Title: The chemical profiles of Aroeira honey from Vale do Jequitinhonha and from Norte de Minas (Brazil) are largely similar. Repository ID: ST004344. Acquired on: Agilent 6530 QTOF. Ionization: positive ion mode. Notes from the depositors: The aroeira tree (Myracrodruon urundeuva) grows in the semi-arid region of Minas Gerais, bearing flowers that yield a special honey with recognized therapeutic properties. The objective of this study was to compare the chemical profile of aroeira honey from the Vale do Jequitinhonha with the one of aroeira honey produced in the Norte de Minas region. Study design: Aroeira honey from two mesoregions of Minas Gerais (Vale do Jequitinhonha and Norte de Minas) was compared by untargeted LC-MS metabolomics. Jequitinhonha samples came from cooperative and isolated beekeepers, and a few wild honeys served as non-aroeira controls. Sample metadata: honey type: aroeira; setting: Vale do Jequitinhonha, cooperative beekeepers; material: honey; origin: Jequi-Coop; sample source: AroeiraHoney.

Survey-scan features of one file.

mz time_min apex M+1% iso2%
131.930 6.16 4.3e3 - -
490.192 6.16 2.9e3 28 -
365.135 6.16 1.2e3 - -
324.146 6.17 1.9e3 - -
105.936 6.18 1.0e3 - -
135.044 6.19 1.7e3 - -
265.023 6.19 1.6e3 - -
176.091 6.19 1.0e3 - -
318.156 6.20 1.6e3 - -
134.894 6.20 1.2e3 - -
107.070 6.20 9.8e2 - -
173.072 6.21 2.8e3 - -
241.944 6.22 2.1e3 - -
351.122 6.22 1.7e3 - -
129.102 6.22 1.2e3 - -
194.118 6.23 3.0e3 - -
180.103 6.23 2.4e3 - -
279.160 6.24 2.0e3 - -
166.086 6.25 1.4e3 - -
126.968 6.25 1.3e3 - -
244.096 6.25 1.2e3 - -
138.963 6.25 1.1e3 - -
232.098 6.25 1.1e3 - -
119.050 6.25 1.1e3 - -
153.137 6.25 1.0e3 - -
429.238 6.25 1.0e3 - -
107.050 6.25 1.1e3 - -
246.114 6.26 2.7e3 25 -
220.097 6.26 1.6e3 - -
166.961 6.26 1.2e3 - -
274.110 6.26 1.2e3 - -
234.153 6.26 9.9e2 - -
136.074 6.27 1.2e3 - -
441.296 6.27 1.2e3 - -
324.145 6.28 2.3e3 - -
313.176 6.28 1.3e3 - -
132.081 6.29 2.5e3 - -
323.124 6.29 1.4e3 - -
114.950 6.29 1.1e3 - -
323.127 6.30 1.3e3 - -
501.157 6.30 1.3e3 - -
276.143 6.31 3.4e3 - -
175.918 6.31 1.2e3 - -
140.960 6.31 1.2e3 - -
162.132 6.31 1.1e3 - -
276.146 6.32 3.3e3 - -
294.155 6.32 9.9e2 - -
127.072 6.33 1.3e3 - -
140.956 6.33 1.3e3 - -
219.048 6.33 1.1e3 - -
409.198 6.36 3.1e3 22 -
175.922 6.36 1.3e3 - -
175.193 6.36 2.1e3 - -
204.057 6.36 1.0e3 - -
122.967 6.38 1.4e3 - -
347.289 6.38 1.2e3 - -
109.943 6.38 1.2e3 - -
141.002 6.38 1.2e3 - -
261.045 6.38 1.0e3 - -
113.061 6.38 1.0e3 - -
240.943 6.39 2.9e3 - -
329.173 6.39 1.8e3 - -
161.060 6.39 1.8e3 - -
315.157 6.40 1.5e3 - -
107.071 6.40 1.1e3 - -
303.147 6.40 1.0e3 - -
178.123 6.41 2.0e3 - -
265.026 6.41 1.5e3 - -
109.101 6.41 1.4e3 - -
179.070 6.41 1.3e3 - -
341.268 6.41 1.0e3 - -
273.184 6.42 1.2e3 - -
134.942 6.42 1.0e3 - -
158.998 6.42 9.9e2 - -
240.124 6.43 2.1e3 - -
350.087 6.43 1.1e3 - -
445.795 6.44 1.3e3 - -
216.122 6.44 1.0e3 - -
276.144 6.45 1.9e3 - -
265.023 6.45 1.6e3 - -
154.976 6.45 1.0e3 - -
136.076 6.46 1.3e3 - -
393.301 6.47 1.8e3 - -
152.981 6.47 1.6e3 - -
178.125 6.47 1.5e3 - -
312.078 6.47 1.3e3 - -
353.304 6.48 1.2e3 - -
122.969 6.50 1.2e3 - -
174.091 6.50 1.0e3 - -
464.064 6.51 1.6e3 - -
388.075 6.51 1.1e3 - -
294.127 6.51 1.0e3 - -
412.217 6.51 1.0e3 - -
202.086 6.51 1.0e3 - -
402.063 6.52 2.3e3 - -
652.245 6.52 1.8e3 - -
179.090 6.52 1.5e3 - -
150.091 6.52 1.2e3 - -
218.082 6.52 1.7e3 - -
122.967 6.52 1.5e3 - -
